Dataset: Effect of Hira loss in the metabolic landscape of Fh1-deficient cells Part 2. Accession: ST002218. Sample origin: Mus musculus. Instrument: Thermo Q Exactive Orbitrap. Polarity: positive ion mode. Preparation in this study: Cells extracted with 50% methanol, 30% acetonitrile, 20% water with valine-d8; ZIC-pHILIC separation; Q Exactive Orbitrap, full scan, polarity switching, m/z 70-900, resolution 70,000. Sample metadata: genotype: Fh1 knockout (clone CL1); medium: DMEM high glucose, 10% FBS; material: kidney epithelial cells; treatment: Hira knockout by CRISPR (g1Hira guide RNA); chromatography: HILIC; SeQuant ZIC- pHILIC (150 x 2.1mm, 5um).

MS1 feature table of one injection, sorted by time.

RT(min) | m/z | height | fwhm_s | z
10.08 | 163.053 | 2.3e5 | 15 | -
10.08 | 136.112 | 2.2e5 | 13 | -
10.08 | 153.991 | 2.2e5 | 8 | -
10.08 | 216.066 | 2.0e5 | 10 | -
10.08 | 156.085 | 1.8e5 | 11 | -
10.08 | 292.096 | 1.8e5 | 14 | -
10.08 | 258.071 | 1.6e5 | 6 | -
10.08 | 169.986 | 1.5e5 | 6 | -
10.08 | 380.112 | 1.4e5 | 6 | -
10.08 | 212.058 | 1.4e5 | 11 | -
10.08 | 111.026 | 1.4e5 | 6 | -
10.08 | 73.065 | 1.3e5 | 10 | -
10.08 | 121.069 | 1.3e5 | 9 | -
10.08 | 416.224 | 1.3e5 | 6 | -
10.08 | 506.295 | 1.3e5 | 10 | -
10.08 | 574.093 | 1.2e5 | 5 | -
10.10 | 212.104 | 5.7e5 | 21 | -
10.10 | 241.154 | 5.3e5 | 24 | -
10.10 | 158.081 | 3.7e5 | 20 | -
10.10 | 136.022 | 3.6e5 | 21 | -
10.10 | 156.082 | 3.2e5 | 14 | -
10.10 | 546.182 | 3.2e5 | 10 | -
10.10 | 424.186 | 2.8e5 | 14 | -
10.10 | 212.178 | 2.1e5 | 15 | -
10.10 | 401.195 | 1.8e5 | 13 | -
10.10 | 394.189 | 1.7e5 | 14 | -
10.10 | 570.178 | 1.6e5 | 11 | -
10.10 | 359.091 | 1.5e5 | 9 | -
10.10 | 146.081 | 1.4e5 | 14 | -
10.10 | 162.076 | 1.3e5 | 6 | -
10.12 | 445.164 | 1.3e6 | 14 | 1
10.12 | 194.117 | 1.0e6 | 34 | -
10.12 | 315.158 | 1.0e6 | 13 | 1
10.12 | 309.129 | 5.0e5 | 10 | -
10.12 | 212.109 | 3.3e5 | 18 | -
10.12 | 212.078 | 3.0e5 | 15 | -
10.12 | 308.091 | 2.9e5 | 23 | -
10.12 | 298.096 | 2.8e5 | 20 | -
10.12 | 212.010 | 2.3e5 | 19 | -
10.12 | 330.139 | 2.2e5 | 11 | -
10.12 | 404.236 | 2.2e5 | 21 | -
10.12 | 158.154 | 2.1e5 | 23 | -
10.12 | 365.078 | 1.9e5 | 6 | -
10.12 | 127.087 | 1.7e5 | 14 | -
10.12 | 389.104 | 1.6e5 | 11 | -
10.12 | 288.149 | 1.5e5 | 14 | -
10.12 | 149.117 | 1.5e5 | 6 | -
10.12 | 193.133 | 1.4e5 | 16 | -
10.12 | 111.068 | 1.3e5 | 14 | -
10.12 | 156.131 | 1.3e5 | 11 | -
10.12 | 299.163 | 1.3e5 | 7 | -
10.12 | 560.205 | 1.3e5 | 14 | -
10.12 | 430.071 | 1.2e5 | 6 | -
10.14 | 131.053 | 1.3e6 | 4 | -
10.14 | 212.084 | 8.4e5 | 23 | -
10.14 | 214.099 | 8.3e5 | 25 | -
10.14 | 136.062 | 3.9e5 | 20 | -
10.14 | 212.081 | 3.4e5 | 15 | -
10.14 | 212.062 | 3.0e5 | 15 | -
10.14 | 146.980 | 2.8e5 | 16 | -
10.14 | 212.112 | 2.6e5 | 11 | -
10.14 | 382.200 | 2.5e5 | 15 | -
10.14 | 105.074 | 2.5e5 | 11 | -
10.14 | 391.284 | 2.4e5 | 23 | -
10.14 | 160.097 | 2.1e5 | 20 | -
10.14 | 228.123 | 2.0e5 | 20 | -
10.14 | 183.078 | 1.6e5 | 20 | -
10.14 | 339.621 | 1.6e5 | 10 | -
10.14 | 222.170 | 1.4e5 | 8 | -
10.16 | 84.044 | 1.2e6 | 4 | -
10.16 | 276.195 | 4.6e5 | 21 | -
10.16 | 383.217 | 3.6e5 | 18 | -
10.16 | 257.149 | 2.9e5 | 19 | -
10.16 | 313.175 | 2.5e5 | 18 | -
10.16 | 344.228 | 2.2e5 | 22 | -
10.16 | 200.172 | 1.8e5 | 14 | -
10.16 | 191.110 | 1.7e5 | 13 | -
10.16 | 425.178 | 1.7e5 | 6 | -
10.16 | 378.133 | 1.5e5 | 10 | -
10.16 | 168.069 | 1.3e5 | 6 | -
10.18 | 250.051 | 8.6e5 | 18 | -
10.18 | 191.040 | 5.1e5 | 10 | -
10.18 | 157.170 | 5.1e5 | 21 | -
10.18 | 656.252 | 3.0e5 | 10 | -
10.18 | 196.080 | 2.9e5 | 18 | -
10.18 | 325.127 | 2.4e5 | 6 | -
10.18 | 174.992 | 2.2e5 | 26 | -
10.18 | 129.139 | 2.1e5 | 13 | -
10.18 | 246.079 | 1.7e5 | 9 | -
10.20 | 381.145 | 5.5e5 | 9 | -
10.20 | 189.123 | 4.7e5 | 10 | -
10.20 | 235.080 | 4.4e5 | 19 | -
10.20 | 402.128 | 3.6e5 | 9 | -
10.20 | 236.073 | 3.2e5 | 11 | -
10.20 | 337.109 | 2.1e5 | 5 | -
10.22 | 88.076 | 6.6e5 | 23 | -
10.22 | 405.209 | 5.9e5 | 10 | -
10.22 | 146.093 | 4.7e5 | 11 | -
10.22 | 364.702 | 3.2e5 | 11 | -
10.25 | 360.159 | 5.8e5 | 20 | -
10.25 | 147.026 | 4.1e5 | 6 | -
10.25 | 205.144 | 3.9e5 | 29 | -
10.25 | 130.008 | 3.7e5 | 5 | -
10.27 | 147.086 | 1.3e6 | 16 | -
10.27 | 79.021 | 1.3e6 | 16 | -
10.27 | 147.065 | 1.2e6 | 16 | -
10.27 | 130.058 | 1.0e6 | 15 | -
10.27 | 130.040 | 1.0e6 | 11 | -
10.27 | 170.061 | 6.7e5 | 22 | -
10.29 | 130.089 | 1.3e6 | 7 | -
10.29 | 85.048 | 1.2e6 | 14 | -
10.29 | 147.088 | 1.1e6 | 12 | -
10.29 | 130.038 | 1.0e6 | 15 | -
10.29 | 147.063 | 8.8e5 | 17 | -
10.29 | 130.060 | 8.3e5 | 15 | -
10.29 | 340.154 | 7.7e5 | 9 | -
10.29 | 316.127 | 2.6e5 | 10 | -
10.31 | 130.032 | 9.7e5 | 12 | -
10.31 | 85.028 | 2.5e5 | 10 | -
10.33 | 585.283 | 4.3e5 | 6 | -
10.35 | 112.039 | 5.9e5 | 10 | -
10.35 | 139.015 | 2.5e5 | 49 | -
10.35 | 91.988 | 2.0e5 | 16 | -
10.37 | 147.099 | 1.2e6 | 10 | -
10.37 | 151.048 | 1.0e6 | 22 | -
10.37 | 810.131 | 8.9e5 | 11 | 1
10.37 | 230.114 | 6.4e5 | 7 | -
10.37 | 75.031 | 1.8e5 | 12 | -
10.39 | 130.091 | 1.3e6 | 9 | -
10.39 | 309.129 | 5.2e5 | 7 | -
10.39 | 125.071 | 4.0e5 | 14 | -
10.39 | 84.042 | 3.0e5 | 11 | -
10.41 | 147.029 | 1.1e6 | 6 | -
10.41 | 130.035 | 9.7e5 | 5 | -
10.41 | 130.010 | 9.0e5 | 6 | -
10.41 | 147.090 | 5.1e5 | 9 | -
10.45 | 80.049 | 2.4e5 | 17 | -
10.45 | 360.169 | 1.9e5 | 5 | -
10.47 | 152.032 | 7.5e5 | 15 | -
10.47 | 185.032 | 5.2e5 | 12 | -
10.47 | 87.055 | 3.4e5 | 8 | -
10.47 | 286.151 | 3.2e5 | 9 | -
10.49 | 445.164 | 9.1e5 | 14 | -
10.49 | 315.127 | 6.8e5 | 11 | -
10.49 | 380.146 | 4.4e5 | 10 | -
10.49 | 147.026 | 4.3e5 | 15 | -
10.49 | 235.080 | 3.9e5 | 14 | -
10.49 | 186.124 | 2.8e5 | 5 | -
10.49 | 158.081 | 2.7e5 | 6 | -
10.49 | 173.092 | 2.5e5 | 5 | -
10.49 | 402.128 | 2.3e5 | 12 | -
10.49 | 337.109 | 2.2e5 | 8 | -
10.49 | 656.251 | 2.2e5 | 9 | -
10.49 | 213.122 | 2.0e5 | 7 | -
10.51 | 246.181 | 7.7e5 | 11 | -
10.51 | 190.119 | 6.1e5 | 10 | -
10.51 | 191.040 | 5.1e5 | 14 | -
10.51 | 418.052 | 3.8e5 | 10 | -
10.51 | 72.044 | 3.5e5 | 11 | -
10.51 | 224.185 | 3.2e5 | 19 | -
10.51 | 492.280 | 3.2e5 | 10 | -
10.51 | 236.073 | 2.4e5 | 6 | -
10.51 | 217.107 | 2.4e5 | 36 | -
10.51 | 472.265 | 1.9e5 | 10 | -
10.51 | 343.164 | 1.7e5 | 8 | -
10.54 | 416.055 | 4.2e5 | 7 | -
10.54 | 81.045 | 2.5e5 | 22 | -
10.54 | 346.031 | 2.4e5 | 41 | -
10.54 | 178.058 | 1.7e5 | 8 | -
10.54 | 91.052 | 1.6e5 | 7 | -
10.56 | 79.021 | 1.2e6 | 5 | -
10.56 | 367.164 | 8.9e5 | 21 | 1
10.56 | 250.051 | 6.5e5 | 10 | -
10.56 | 158.154 | 2.4e5 | 16 | -
10.56 | 129.139 | 2.3e5 | 24 | -
10.56 | 328.186 | 2.2e5 | 9 | -
10.56 | 431.198 | 1.6e5 | 8 | -
10.56 | 127.086 | 1.6e5 | 18 | -
10.56 | 576.192 | 1.5e5 | 8 | -
10.56 | 193.134 | 1.5e5 | 15 | -
10.58 | 206.048 | 6.1e5 | 8 | -
10.58 | 128.071 | 3.0e5 | 16 | -
10.58 | 157.097 | 2.4e5 | 15 | -
10.58 | 441.102 | 1.8e5 | 8 | -
10.58 | 107.070 | 1.3e5 | 25 | -
10.58 | 245.150 | 1.3e5 | 11 | -
10.60 | 484.139 | 6.4e5 | 8 | -
10.60 | 157.170 | 5.0e5 | 47 | -
10.60 | 141.113 | 4.6e5 | 41 | -
10.60 | 304.161 | 2.9e5 | 10 | -
10.60 | 168.044 | 2.1e5 | 9 | -
10.60 | 163.053 | 2.0e5 | 9 | -
10.60 | 365.105 | 1.9e5 | 13 | -
10.60 | 104.072 | 1.7e5 | 5 | -
10.60 | 258.145 | 1.5e5 | 9 | -
10.60 | 252.067 | 1.3e5 | 8 | -
10.60 | 523.113 | 1.3e5 | 5 | -
10.60 | 132.065 | 1.2e5 | 25 | -
10.62 | 212.083 | 1.0e6 | 29 | -
10.62 | 98.984 | 6.8e5 | 16 | -
10.62 | 230.186 | 4.7e5 | 13 | -
10.62 | 235.634 | 3.5e5 | 13 | -
10.62 | 332.999 | 3.2e5 | 41 | -
10.62 | 122.027 | 2.1e5 | 9 | -
10.62 | 200.172 | 2.0e5 | 19 | -
10.62 | 360.149 | 1.5e5 | 14 | -
10.64 | 462.157 | 1.2e6 | 11 | 1
10.64 | 101.060 | 7.2e5 | 13 | -
10.64 | 822.436 | 4.1e5 | 6 | -
10.64 | 97.040 | 2.2e5 | 23 | -
10.64 | 208.162 | 2.0e5 | 24 | -
10.64 | 404.236 | 1.9e5 | 11 | -
10.64 | 142.086 | 1.9e5 | 10 | -
10.64 | 234.043 | 1.7e5 | 10 | -
10.64 | 221.138 | 1.6e5 | 9 | -
10.64 | 387.198 | 1.4e5 | 10 | -
10.64 | 148.133 | 1.3e5 | 6 | -
10.64 | 215.023 | 1.2e5 | 36 | -
10.66 | 329.174 | 7.2e5 | 8 | -
10.66 | 100.076 | 4.7e5 | 21 | -
10.66 | 276.195 | 4.1e5 | 46 | -
10.66 | 877.218 | 1.7e5 | 6 | -
10.66 | 100.039 | 1.5e5 | 25 | -
10.66 | 381.145 | 1.2e5 | 5 | -
10.68 | 333.570 | 7.8e5 | 9 | 2
10.68 | 212.127 | 5.5e5 | 9 | -
10.68 | 130.046 | 5.0e5 | 6 | -
10.68 | 401.195 | 3.5e5 | 9 | -
10.68 | 288.074 | 2.5e5 | 5 | -
10.68 | 801.297 | 1.8e5 | 14 | -
10.68 | 212.058 | 1.8e5 | 16 | -
10.68 | 405.172 | 1.7e5 | 7 | -
10.68 | 266.123 | 1.4e5 | 12 | -
10.68 | 74.013 | 1.3e5 | 6 | -
10.70 | 212.105 | 1.3e6 | 27 | -
10.70 | 270.148 | 7.6e5 | 19 | -
10.70 | 688.113 | 6.3e5 | 9 | 1
10.70 | 382.200 | 4.2e5 | 20 | -
10.70 | 212.066 | 3.8e5 | 6 | -
10.70 | 212.080 | 3.6e5 | 26 | -
10.70 | 370.052 | 2.2e5 | 9 | -
10.70 | 377.552 | 2.1e5 | 11 | -
10.70 | 408.209 | 1.8e5 | 11 | -
10.70 | 288.225 | 1.8e5 | 22 | -
10.70 | 177.054 | 1.6e5 | 9 | -
10.70 | 89.071 | 1.5e5 | 29 | -
10.70 | 74.014 | 1.5e5 | 6 | -
10.70 | 172.133 | 1.3e5 | 20 | -
10.70 | 150.112 | 1.3e5 | 20 | -
10.72 | 276.155 | 3.2e5 | 10 | -
10.72 | 212.071 | 2.6e5 | 18 | -
10.72 | 160.097 | 2.6e5 | 20 | -
10.72 | 138.066 | 1.5e5 | 22 | -
10.72 | 215.102 | 1.5e5 | 17 | -
10.72 | 263.106 | 1.4e5 | 18 | -
10.72 | 120.081 | 1.3e5 | 9 | -
10.72 | 158.096 | 1.3e5 | 19 | -
10.74 | 213.094 | 1.2e6 | 31 | -
10.74 | 117.066 | 3.6e5 | 11 | -
10.74 | 329.091 | 2.7e5 | 10 | -
10.74 | 147.168 | 2.2e5 | 15 | -
10.74 | 422.184 | 1.9e5 | 26 | -
10.74 | 323.144 | 1.9e5 | 7 | -
10.74 | 73.065 | 1.8e5 | 9 | -
10.74 | 404.037 | 1.6e5 | 7 | -
10.77 | 168.069 | 2.6e5 | 11 | -
10.77 | 822.684 | 2.5e5 | 14 | -
10.77 | 686.097 | 2.5e5 | 9 | -
10.77 | 399.144 | 2.4e5 | 9 | -
10.77 | 317.137 | 2.2e5 | 7 | -
10.77 | 378.132 | 2.0e5 | 14 | -
10.77 | 455.253 | 1.9e5 | 7 | -
10.77 | 436.149 | 1.8e5 | 7 | -
10.79 | 389.177 | 5.3e5 | 10 | -
10.79 | 111.117 | 5.0e5 | 47 | -
10.79 | 288.253 | 3.3e5 | 32 | -
10.79 | 204.134 | 2.9e5 | 7 | -
10.79 | 157.074 | 2.4e5 | 16 | -
10.79 | 365.206 | 2.0e5 | 5 | -
10.79 | 213.121 | 1.5e5 | 11 | -
10.79 | 148.082 | 1.3e5 | 6 | -
10.81 | 244.165 | 8.9e5 | 9 | -
10.81 | 144.982 | 8.5e5 | 50 | -
10.81 | 542.068 | 8.3e5 | 11 | -
10.81 | 469.070 | 5.5e5 | 11 | -
10.81 | 212.012 | 5.1e5 | 11 | -
10.81 | 219.097 | 3.9e5 | 6 | -
10.81 | 428.036 | 3.8e5 | 11 | -
10.81 | 383.217 | 3.3e5 | 26 | -
10.81 | 205.143 | 3.2e5 | 45 | -
10.81 | 73.789 | 2.9e5 | 10 | -
10.81 | 894.355 | 2.8e5 | 7 | -
10.81 | 344.034 | 2.5e5 | 7 | -
10.81 | 351.113 | 2.2e5 | 14 | -
10.81 | 112.087 | 1.9e5 | 14 | -
10.83 | 120.066 | 1.1e6 | 46 | -
10.83 | 88.076 | 7.3e5 | 29 | -
10.83 | 77.022 | 6.3e5 | 6 | -
10.83 | 162.022 | 5.2e5 | 6 | -
10.83 | 73.790 | 4.6e5 | 11 | -
10.83 | 95.060 | 4.0e5 | 9 | -
10.83 | 146.980 | 3.8e5 | 36 | -
10.83 | 279.159 | 3.0e5 | 30 | -
10.83 | 82.053 | 2.7e5 | 41 | -
10.83 | 136.112 | 2.4e5 | 14 | -
10.83 | 177.033 | 2.2e5 | 10 | -
10.83 | 195.122 | 2.1e5 | 21 | -
10.85 | 136.589 | 5.4e5 | 9 | -
10.85 | 291.065 | 4.2e5 | 10 | -
10.85 | 84.042 | 3.3e5 | 9 | -
10.85 | 822.560 | 3.2e5 | 11 | -
10.85 | 316.161 | 2.8e5 | 11 | -
10.85 | 524.057 | 2.2e5 | 11 | -
10.85 | 224.128 | 1.8e5 | 15 | -
10.85 | 332.185 | 1.8e5 | 21 | -
10.87 | 84.044 | 1.1e6 | 10 | -
10.87 | 76.021 | 7.4e5 | 11 | -
10.87 | 245.059 | 5.2e5 | 14 | -
10.87 | 889.179 | 4.8e5 | 11 | -
10.87 | 501.169 | 4.2e5 | 10 | -
10.87 | 306.075 | 3.9e5 | 14 | -
10.87 | 76.019 | 3.6e5 | 6 | -
10.87 | 366.144 | 3.1e5 | 7 | -
10.87 | 228.123 | 2.9e5 | 21 | -
10.87 | 290.080 | 2.6e5 | 9 | -
10.87 | 347.170 | 2.4e5 | 21 | -
10.87 | 564.358 | 2.1e5 | 9 | -
10.87 | 273.175 | 1.9e5 | 9 | -
10.87 | 543.071 | 1.9e5 | 10 | -
10.87 | 323.101 | 1.8e5 | 4 | -
10.87 | 222.170 | 1.8e5 | 22 | -
10.87 | 235.154 | 1.7e5 | 42 | -
10.89 | 822.808 | 3.8e5 | 7 | -
10.89 | 831.448 | 3.0e5 | 10 | -
10.89 | 313.175 | 2.9e5 | 9 | -
10.89 | 100.021 | 2.7e5 | 10 | -
10.89 | 142.032 | 2.2e5 | 9 | -
10.89 | 888.818 | 1.9e5 | 11 | -
10.89 | 394.189 | 1.8e5 | 24 | -
10.89 | 254.994 | 1.4e5 | 9 | -
10.91 | 308.062 | 4.3e5 | 14 | -
10.91 | 308.243 | 4.2e5 | 11 | -
10.91 | 889.322 | 4.1e5 | 11 | -
10.91 | 308.125 | 2.8e5 | 10 | -
10.91 | 419.188 | 2.6e5 | 10 | -
10.91 | 308.051 | 2.4e5 | 14 | -
10.91 | 439.210 | 2.2e5 | 9 | -
10.93 | 198.053 | 1.4e6 | 10 | -
10.93 | 889.251 | 5.8e5 | 11 | -
10.93 | 308.144 | 5.2e5 | 7 | -
10.93 | 830.231 | 5.1e5 | 15 | -
10.93 | 473.120 | 4.8e5 | 12 | -
10.93 | 520.333 | 4.2e5 | 15 | -
10.93 | 889.391 | 3.9e5 | 6 | -
10.93 | 830.035 | 3.9e5 | 10 | -
10.93 | 151.096 | 3.0e5 | 7 | -
10.93 | 88.112 | 2.7e5 | 19 | -
10.93 | 150.076 | 2.6e5 | 11 | -
10.93 | 536.165 | 2.1e5 | 12 | -
10.93 | 308.024 | 1.9e5 | 15 | -
10.95 | 212.125 | 3.3e5 | 9 | -
10.95 | 391.284 | 3.1e5 | 27 | -
10.95 | 889.537 | 2.0e5 | 12 | -
10.97 | 132.054 | 4.7e5 | 9 | -
10.97 | 431.119 | 4.2e5 | 9 | -
10.97 | 545.129 | 3.9e5 | 10 | -
10.97 | 329.193 | 3.7e5 | 12 | -
10.97 | 738.201 | 3.2e5 | 5 | -
10.97 | 131.047 | 3.2e5 | 9 | -
10.97 | 189.087 | 2.2e5 | 6 | -
10.99 | 149.058 | 1.0e6 | 9 | -
10.99 | 333.176 | 9.8e5 | 10 | 1
10.99 | 831.280 | 7.1e5 | 10 | -
10.99 | 131.034 | 6.0e5 | 9 | -
10.99 | 391.182 | 4.3e5 | 7 | -
10.99 | 238.045 | 4.2e5 | 9 | -
10.99 | 131.107 | 2.2e5 | 9 | -
10.99 | 191.111 | 2.0e5 | 24 | -
10.99 | 550.286 | 1.8e5 | 6 | -
10.99 | 309.137 | 1.3e5 | 20 | -
11.01 | 74.096 | 8.8e5 | 27 | -
11.01 | 298.096 | 4.3e5 | 27 | -
11.01 | 175.071 | 3.7e5 | 9 | -
11.01 | 100.112 | 2.7e5 | 14 | -
11.01 | 81.045 | 2.3e5 | 14 | -
11.01 | 277.103 | 2.1e5 | 5 | -
11.01 | 113.107 | 1.6e5 | 7 | -
11.03 | 637.157 | 9.1e5 | 19 | 1
11.03 | 148.065 | 7.8e5 | 12 | -
11.03 | 98.984 | 7.3e5 | 25 | -
11.03 | 541.161 | 3.6e5 | 10 | -
11.03 | 346.047 | 3.5e5 | 10 | -
11.03 | 391.193 | 3.4e5 | 9 | -
11.03 | 111.066 | 2.2e5 | 6 | -
11.03 | 386.192 | 2.1e5 | 7 | -
11.03 | 212.058 | 1.8e5 | 10 | -
11.06 | 246.079 | 7.7e5 | 12 | -
11.06 | 309.129 | 5.4e5 | 9 | -
11.06 | 246.156 | 4.8e5 | 7 | -
11.06 | 130.053 | 4.4e5 | 11 | -
